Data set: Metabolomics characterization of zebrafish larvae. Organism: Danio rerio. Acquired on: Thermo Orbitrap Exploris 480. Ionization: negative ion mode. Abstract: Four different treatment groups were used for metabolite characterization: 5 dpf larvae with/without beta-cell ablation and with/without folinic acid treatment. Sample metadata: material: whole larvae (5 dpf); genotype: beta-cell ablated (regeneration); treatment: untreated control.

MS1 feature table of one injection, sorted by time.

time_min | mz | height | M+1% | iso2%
6.97 | 259.069 | 7.4e4 | - | -
6.97 | 158.939 | 6.6e4 | - | -
6.97 | 316.069 | 6.4e4 | - | -
6.97 | 354.062 | 6.4e4 | - | -
6.97 | 253.071 | 6.1e4 | - | -
6.98 | 176.058 | 1.9e5 | - | -
6.98 | 178.062 | 9.9e4 | - | -
6.98 | 290.020 | 9.0e4 | - | -
6.98 | 195.066 | 7.1e4 | - | -
6.99 | 236.079 | 4.9e5 | - | -
6.99 | 105.019 | 1.4e5 | - | -
6.99 | 151.061 | 1.2e5 | - | -
6.99 | 244.032 | 9.3e4 | - | -
7.00 | 115.004 | 3.9e5 | - | -
7.00 | 206.032 | 2.4e5 | - | -
7.00 | 332.110 | 2.4e5 | - | -
7.00 | 162.042 | 2.1e5 | - | -
7.00 | 119.017 | 1.8e5 | - | -
7.00 | 139.043 | 8.2e4 | - | -
7.00 | 156.001 | 7.5e4 | - | -
7.00 | 98.025 | 7.3e4 | - | -
7.00 | 157.123 | 6.6e4 | - | -
7.02 | 99.009 | 5.0e5 | - | -
7.02 | 141.017 | 3.8e5 | - | -
7.02 | 401.140 | 2.6e5 | - | -
7.02 | 251.063 | 1.2e5 | - | -
7.02 | 182.085 | 1.0e5 | - | -
7.02 | 265.965 | 9.0e4 | - | -
7.02 | 71.014 | 7.9e4 | - | -
7.02 | 367.106 | 6.5e4 | - | -
7.02 | 456.137 | 6.0e4 | - | -
7.03 | 88.004 | 3.8e5 | - | -
7.03 | 154.058 | 2.6e5 | - | -
7.03 | 201.125 | 1.6e5 | - | -
7.03 | 100.040 | 1.1e5 | - | -
7.03 | 347.079 | 7.3e4 | - | -
7.03 | 230.047 | 6.8e4 | - | -
7.04 | 162.077 | 5.6e5 | - | -
7.04 | 159.078 | 4.0e5 | - | -
7.04 | 265.123 | 2.2e5 | - | -
7.04 | 83.025 | 1.0e5 | - | -
7.04 | 102.056 | 9.2e4 | - | -
7.04 | 167.012 | 7.2e4 | - | -
7.04 | 146.035 | 6.0e4 | - | -
7.05 | 168.024 | 6.1e5 | - | -
7.05 | 371.084 | 1.3e5 | - | -
7.05 | 235.046 | 1.1e5 | - | -
7.05 | 131.035 | 1.1e5 | - | -
7.05 | 129.056 | 1.0e5 | - | -
7.05 | 160.038 | 7.0e4 | - | -
7.06 | 180.053 | 2.7e5 | - | -
7.06 | 165.040 | 2.6e5 | - | -
7.06 | 298.093 | 1.6e5 | - | -
7.06 | 342.167 | 1.4e5 | - | -
7.06 | 103.004 | 1.3e5 | - | -
7.06 | 327.156 | 8.0e4 | - | -
7.06 | 111.020 | 7.0e4 | - | -
7.07 | 293.114 | 5.4e5 | - | -
7.07 | 217.003 | 5.3e5 | - | -
7.07 | 414.109 | 2.0e5 | - | -
7.07 | 339.093 | 2.0e5 | - | -
7.07 | 178.051 | 1.9e5 | - | -
7.07 | 103.015 | 1.7e5 | - | -
7.07 | 422.118 | 1.6e5 | - | -
7.07 | 249.059 | 1.1e5 | - | -
7.07 | 186.008 | 8.8e4 | - | -
7.07 | 169.081 | 8.4e4 | - | -
7.08 | 201.041 | 4.2e5 | - | -
7.08 | 184.010 | 4.1e5 | - | -
7.08 | 201.026 | 3.0e5 | - | -
7.08 | 255.113 | 2.4e5 | - | -
7.08 | 127.040 | 2.0e5 | - | -
7.08 | 406.112 | 1.7e5 | - | -
7.08 | 282.005 | 1.4e5 | - | -
7.08 | 258.146 | 9.2e4 | - | -
7.08 | 358.114 | 7.5e4 | - | -
7.09 | 155.035 | 3.6e5 | - | -
7.09 | 399.129 | 2.4e5 | - | -
7.09 | 245.078 | 2.2e5 | - | -
7.09 | 369.069 | 1.9e5 | - | -
7.09 | 449.075 | 1.5e5 | - | -
7.09 | 97.029 | 1.2e5 | - | -
7.09 | 229.053 | 1.0e5 | - | -
7.09 | 71.014 | 7.4e4 | - | -
7.09 | 376.136 | 7.1e4 | - | -
7.11 | 262.070 | 3.7e5 | - | -
7.11 | 153.019 | 2.6e5 | - | -
7.11 | 75.009 | 2.5e5 | - | -
7.11 | 124.002 | 2.3e5 | - | -
7.11 | 318.102 | 1.5e5 | - | -
7.11 | 338.056 | 1.0e5 | - | -
7.11 | 643.089 | 9.5e4 | - | -
7.11 | 140.012 | 8.7e4 | - | -
7.12 | 417.581 | 6.5e5 | - | -
7.12 | 209.080 | 5.7e5 | - | -
7.12 | 237.091 | 5.3e5 | - | -
7.12 | 181.064 | 4.0e5 | - | -
7.12 | 333.077 | 3.8e5 | - | -
7.12 | 190.094 | 3.6e5 | - | -
7.12 | 208.061 | 3.0e5 | - | -
7.12 | 295.998 | 2.8e5 | - | -
7.12 | 248.054 | 2.4e5 | - | -
7.12 | 399.096 | 2.0e5 | - | -
7.12 | 838.174 | 1.6e5 | - | -
7.12 | 407.119 | 1.3e5 | - | -
7.12 | 358.199 | 1.2e5 | - | -
7.12 | 202.049 | 6.3e4 | - | -
7.13 | 403.556 | 5.4e5 | 25 | -
7.13 | 327.063 | 3.0e5 | - | -
7.13 | 187.025 | 2.7e5 | - | -
7.13 | 195.074 | 2.6e5 | - | -
7.13 | 188.033 | 2.3e5 | - | -
7.13 | 417.080 | 1.6e5 | - | -
7.13 | 382.114 | 1.3e5 | - | -
7.13 | 278.043 | 1.2e5 | - | -
7.13 | 292.036 | 1.2e5 | - | -
7.13 | 226.176 | 8.1e4 | - | -
7.13 | 666.086 | 7.4e4 | - | -
7.14 | 279.099 | 4.2e5 | - | -
7.14 | 332.125 | 2.3e5 | - | -
7.14 | 302.981 | 1.4e5 | - | -
7.14 | 286.978 | 1.2e5 | - | -
7.14 | 226.072 | 7.6e4 | - | -
7.15 | 286.060 | 6.6e5 | 18 | -
7.15 | 271.004 | 5.2e5 | - | -
7.15 | 360.130 | 4.6e5 | - | -
7.15 | 178.067 | 3.8e5 | - | -
7.15 | 275.089 | 3.6e5 | - | -
7.15 | 251.018 | 2.8e5 | - | -
7.15 | 125.006 | 1.4e5 | - | -
7.15 | 330.167 | 1.2e5 | - | -
7.15 | 109.030 | 1.2e5 | - | -
7.15 | 609.151 | 1.1e5 | - | -
7.15 | 187.010 | 1.1e5 | - | -
7.15 | 151.040 | 1.1e5 | - | -
7.15 | 202.981 | 1.0e5 | - | -
7.15 | 136.033 | 9.1e4 | - | -
7.16 | 395.071 | 2.2e5 | - | -
7.16 | 382.550 | 1.7e5 | - | -
7.16 | 350.053 | 1.3e5 | - | -
7.17 | 794.157 | 3.6e5 | - | -
7.17 | 93.021 | 1.6e5 | - | -
7.17 | 321.037 | 1.4e5 | - | -
7.17 | 79.957 | 1.1e5 | - | -
7.17 | 560.235 | 7.9e4 | - | -
7.18 | 299.056 | 6.3e5 | - | -
7.18 | 151.043 | 5.4e5 | - | -
7.18 | 231.062 | 5.0e5 | - | -
7.18 | 175.038 | 4.3e5 | - | -
7.18 | 181.058 | 4.1e5 | - | -
7.18 | 88.040 | 3.8e5 | - | -
7.18 | 257.078 | 2.2e5 | - | -
7.18 | 376.119 | 2.0e5 | - | -
7.18 | 112.040 | 1.2e5 | - | -
7.18 | 71.014 | 1.1e5 | - | -
7.18 | 322.044 | 9.5e4 | - | -
7.20 | 154.018 | 1.6e5 | - | -
7.20 | 273.966 | 1.5e5 | - | -
7.20 | 350.095 | 1.0e5 | - | -
7.20 | 146.082 | 7.4e4 | - | -
7.20 | 218.073 | 6.1e4 | - | -
7.21 | 317.086 | 4.7e5 | - | -
7.21 | 121.082 | 3.8e5 | - | -
7.21 | 473.225 | 3.0e5 | - | -
7.21 | 243.062 | 2.2e5 | - | -
7.21 | 110.985 | 2.0e5 | - | -
7.21 | 873.060 | 1.9e5 | 201 | -
7.21 | 404.081 | 1.5e5 | - | -
7.21 | 264.036 | 1.3e5 | - | -
7.21 | 372.116 | 1.3e5 | - | -
7.21 | 205.035 | 1.2e5 | - | -
7.21 | 786.352 | 1.2e5 | - | -
7.21 | 217.036 | 1.1e5 | - | -
7.21 | 316.082 | 8.8e4 | - | -
7.21 | 565.121 | 8.2e4 | - | -
7.21 | 391.105 | 7.4e4 | - | -
7.22 | 89.036 | 6.1e5 | - | -
7.22 | 392.673 | 5.0e5 | 37 | -
7.22 | 78.959 | 4.2e5 | - | -
7.22 | 399.680 | 3.5e5 | 47 | -
7.22 | 345.079 | 3.3e5 | - | -
7.22 | 96.970 | 3.0e5 | - | -
7.22 | 359.156 | 2.6e5 | - | -
7.22 | 227.091 | 2.5e5 | - | -
7.22 | 351.102 | 2.3e5 | - | -
7.22 | 138.971 | 1.8e5 | - | -
7.22 | 296.135 | 1.6e5 | - | -
7.22 | 379.111 | 1.6e5 | - | -
7.22 | 382.100 | 1.5e5 | - | -
7.22 | 260.969 | 1.4e5 | - | -
7.22 | 177.040 | 1.2e5 | - | -
7.22 | 240.037 | 1.1e5 | - | -
7.22 | 352.997 | 1.0e5 | - | -
7.22 | 158.021 | 9.4e4 | - | -
7.22 | 72.009 | 7.8e4 | - | -
7.22 | 182.085 | 6.4e4 | - | -
7.22 | 311.074 | 6.3e4 | - | -
7.23 | 303.083 | 5.5e5 | - | -
7.23 | 129.019 | 4.4e5 | - | -
7.23 | 677.330 | 3.3e5 | - | -
7.23 | 362.115 | 3.2e5 | - | -
7.23 | 456.210 | 2.9e5 | - | -
7.23 | 316.035 | 2.4e5 | - | -
7.23 | 272.161 | 2.2e5 | - | -
7.23 | 459.209 | 2.2e5 | - | -
7.23 | 299.103 | 2.2e5 | - | -
7.23 | 471.210 | 1.6e5 | - | -
7.23 | 271.108 | 1.5e5 | - | -
7.23 | 700.151 | 1.4e5 | - | -
7.23 | 173.093 | 1.3e5 | - | -
7.23 | 528.231 | 1.3e5 | - | -
7.23 | 676.327 | 1.2e5 | - | -
7.23 | 103.004 | 1.2e5 | - | -
7.23 | 399.046 | 1.1e5 | - | -
7.23 | 115.015 | 1.0e5 | - | -
7.23 | 544.262 | 9.8e4 | - | -
7.23 | 277.086 | 8.0e4 | - | -
7.23 | 157.087 | 7.4e4 | - | -
7.24 | 439.220 | 6.0e5 | 23 | -
7.24 | 223.046 | 6.0e5 | - | -
7.24 | 147.030 | 5.6e5 | - | -
7.24 | 347.049 | 5.5e5 | - | -
7.24 | 165.040 | 4.9e5 | - | -
7.24 | 308.099 | 4.7e5 | - | -
7.24 | 492.712 | 4.6e5 | 51 | -
7.24 | 701.154 | 4.5e5 | - | -
7.24 | 448.590 | 3.8e5 | - | -
7.24 | 136.024 | 3.2e5 | - | -
7.24 | 309.110 | 3.1e5 | - | -
7.24 | 388.173 | 3.0e5 | - | -
7.24 | 283.022 | 2.5e5 | - | -
7.24 | 419.702 | 2.4e5 | - | -
7.24 | 349.070 | 2.1e5 | - | -
7.24 | 464.201 | 2.0e5 | - | -
7.24 | 179.038 | 1.9e5 | - | -
7.24 | 316.152 | 1.9e5 | - | -
7.24 | 297.016 | 1.8e5 | - | -
7.24 | 387.595 | 1.7e5 | - | -
7.24 | 298.024 | 1.7e5 | - | -
7.24 | 370.137 | 1.6e5 | - | -
7.24 | 219.015 | 1.4e5 | - | -
7.24 | 554.246 | 1.3e5 | - | -
7.24 | 351.057 | 1.2e5 | - | -
7.24 | 374.157 | 1.2e5 | - | -
7.24 | 278.052 | 1.1e5 | - | -
7.24 | 160.038 | 8.3e4 | - | -
7.24 | 447.587 | 7.9e4 | - | -
7.24 | 521.149 | 6.9e4 | - | -
7.25 | 485.705 | 5.7e5 | 50 | -
7.25 | 360.071 | 5.2e5 | - | -
7.25 | 457.194 | 4.7e5 | 40 | -
7.25 | 376.064 | 3.9e5 | - | -
7.25 | 218.034 | 3.2e5 | - | -
7.25 | 475.130 | 2.6e5 | - | -
7.25 | 549.230 | 2.4e5 | 77 | -
7.25 | 360.178 | 2.2e5 | - | -
7.25 | 381.108 | 2.1e5 | - | -
7.25 | 303.035 | 2.1e5 | - | -
7.25 | 301.119 | 1.9e5 | - | -
7.25 | 120.070 | 1.9e5 | - | -
7.25 | 325.055 | 1.9e5 | - | -
7.25 | 448.088 | 1.7e5 | - | -
7.25 | 380.023 | 1.7e5 | - | -
7.25 | 156.997 | 1.5e5 | - | -
7.25 | 585.252 | 1.5e5 | - | -
7.25 | 843.716 | 1.5e5 | 125 | -
7.25 | 455.167 | 1.5e5 | - | -
7.25 | 857.719 | 1.2e5 | 125 | -
7.25 | 373.100 | 1.1e5 | - | -
7.25 | 624.116 | 1.1e5 | - | -
7.25 | 420.568 | 9.9e4 | - | -
7.25 | 187.109 | 9.6e4 | - | -
7.25 | 287.020 | 9.3e4 | - | -
7.25 | 473.114 | 9.3e4 | - | -
7.25 | 176.949 | 9.0e4 | - | -
7.25 | 311.989 | 8.9e4 | - | -
7.25 | 213.017 | 7.4e4 | - | -
7.25 | 251.054 | 7.2e4 | - | -
7.25 | 262.057 | 7.1e4 | - | -
7.25 | 250.972 | 7.1e4 | - | -
7.26 | 393.129 | 6.7e5 | - | -
7.26 | 344.015 | 5.7e5 | - | -
7.26 | 394.038 | 5.6e5 | - | -
7.26 | 347.025 | 4.8e5 | - | -
7.26 | 363.020 | 4.6e5 | - | -
7.26 | 519.064 | 4.3e5 | - | -
7.26 | 271.926 | 4.1e5 | - | -
7.26 | 625.119 | 4.1e5 | - | -
7.26 | 347.013 | 4.0e5 | - | -
7.26 | 310.036 | 3.9e5 | - | -
7.26 | 249.978 | 3.9e5 | - | -
7.26 | 341.999 | 3.7e5 | - | -
7.26 | 412.112 | 3.1e5 | - | -
7.26 | 404.976 | 3.0e5 | - | -
7.26 | 174.005 | 3.0e5 | - | -
7.26 | 412.078 | 2.9e5 | - | -
7.26 | 182.013 | 2.9e5 | - | -
7.26 | 331.947 | 2.7e5 | - | -
7.26 | 567.140 | 2.7e5 | - | -
7.26 | 382.039 | 2.7e5 | - | -
7.26 | 169.994 | 2.5e5 | - | -
7.26 | 312.558 | 2.4e5 | - | -
7.26 | 168.991 | 2.3e5 | - | -
7.26 | 451.220 | 2.0e5 | - | -
7.26 | 391.122 | 1.9e5 | - | -
7.26 | 334.120 | 1.9e5 | - | -
7.26 | 392.126 | 1.7e5 | - | -
7.26 | 231.968 | 1.7e5 | - | -
7.26 | 368.059 | 1.6e5 | - | -
7.26 | 530.247 | 1.6e5 | - | -
7.26 | 356.183 | 1.5e5 | - | -
7.26 | 308.038 | 1.4e5 | - | -
7.26 | 360.141 | 1.3e5 | - | -
7.26 | 389.168 | 1.2e5 | - | -
7.26 | 238.987 | 1.2e5 | - | -
7.26 | 254.004 | 1.2e5 | - | -
7.26 | 461.128 | 8.6e4 | - | -
7.26 | 149.009 | 7.4e4 | - | -
7.26 | 341.183 | 6.1e4 | - | -
7.27 | 413.043 | 6.2e5 | - | -
7.27 | 263.071 | 2.6e5 | - | -
7.27 | 327.984 | 2.0e5 | - | -
7.27 | 98.972 | 1.4e5 | - | -
7.27 | 243.099 | 1.1e5 | - | -
7.27 | 135.019 | 8.6e4 | - | -
7.27 | 159.030 | 7.7e4 | - | -
7.27 | 116.983 | 6.4e4 | - | -
7.29 | 613.140 | 6.6e5 | - | -
7.29 | 339.983 | 6.0e5 | - | -
7.29 | 491.106 | 4.4e5 | - | -
7.29 | 507.061 | 4.1e5 | - | -
7.29 | 259.076 | 3.8e5 | - | -
7.29 | 373.173 | 2.3e5 | - | -
7.29 | 244.130 | 1.7e5 | - | -
7.29 | 490.096 | 9.8e4 | - | -
7.29 | 233.155 | 7.3e4 | - | -
7.30 | 361.062 | 5.8e5 | - | -
7.30 | 140.987 | 4.5e5 | - | -
7.30 | 297.086 | 3.5e5 | - | -
7.30 | 479.084 | 3.3e5 | - | -
7.30 | 154.975 | 3.0e5 | - | -
7.30 | 377.166 | 2.9e5 | - | -
7.30 | 323.029 | 2.6e5 | - | -
7.30 | 316.091 | 2.6e5 | - | -
7.30 | 440.080 | 2.4e5 | - | -
7.30 | 325.068 | 2.3e5 | - | -
7.30 | 347.039 | 2.2e5 | - | -
7.30 | 481.014 | 2.0e5 | - | -
7.30 | 402.020 | 2.0e5 | - | -
7.30 | 209.030 | 1.8e5 | - | -
7.30 | 268.983 | 1.7e5 | - | -
7.30 | 687.284 | 1.7e5 | - | -
7.30 | 425.046 | 1.4e5 | - | -
7.30 | 336.057 | 9.3e4 | - | -
7.30 | 248.041 | 6.7e4 | - | -
7.31 | 367.955 | 3.4e5 | - | -
7.31 | 343.138 | 2.7e5 | - | -
7.31 | 168.982 | 1.8e5 | - | -
7.31 | 268.974 | 1.5e5 | - | -
7.31 | 301.091 | 1.2e5 | - | -
7.32 | 332.006 | 2.9e5 | - | -
7.32 | 529.134 | 2.0e5 | - | -
7.33 | 193.035 | 6.6e5 | - | -
7.33 | 493.070 | 6.4e5 | - | -
7.33 | 404.054 | 6.4e5 | - | -
7.33 | 151.062 | 6.1e5 | - | -
7.33 | 285.114 | 5.7e5 | - | -
7.33 | 326.989 | 5.4e5 | - | -
7.33 | 336.131 | 5.3e5 | - | -
7.33 | 509.065 | 4.8e5 | - | -
7.33 | 130.062 | 3.5e5 | - | -
7.33 | 491.055 | 3.4e5 | - | -
7.33 | 238.964 | 3.0e5 | - | -
7.33 | 147.043 | 3.0e5 | - | -
7.33 | 628.113 | 2.6e5 | - | -
7.33 | 186.992 | 2.5e5 | - | -
7.33 | 517.112 | 2.3e5 | - | -
7.33 | 515.055 | 2.0e5 | - | -
7.33 | 254.959 | 1.7e5 | - | -
7.33 | 211.001 | 1.6e5 | - | -
7.33 | 415.072 | 1.4e5 | - | -
7.33 | 233.025 | 1.3e5 | - | -
7.34 | 120.981 | 6.3e5 | - | -
7.34 | 416.075 | 5.6e5 | - | -
7.34 | 285.973 | 5.2e5 | - | -
7.34 | 154.064 | 4.8e5 | - | -
7.34 | 215.033 | 4.6e5 | - | -
7.34 | 673.269 | 4.5e5 | - | -
7.34 | 432.030 | 3.8e5 | - | -
7.34 | 74.024 | 3.8e5 | - | -
7.34 | 581.089 | 3.5e5 | - | -
7.34 | 332.123 | 3.2e5 | - | -
7.34 | 324.094 | 2.9e5 | - | -
7.34 | 285.069 | 2.8e5 | - | -
7.34 | 363.096 | 2.5e5 | - | -
7.34 | 309.073 | 2.3e5 | - | -
7.34 | 267.953 | 2.1e5 | - | -
7.34 | 318.130 | 1.4e5 | - | -
7.35 | 231.082 | 6.0e5 | - | -
7.35 | 390.092 | 5.8e5 | - | -
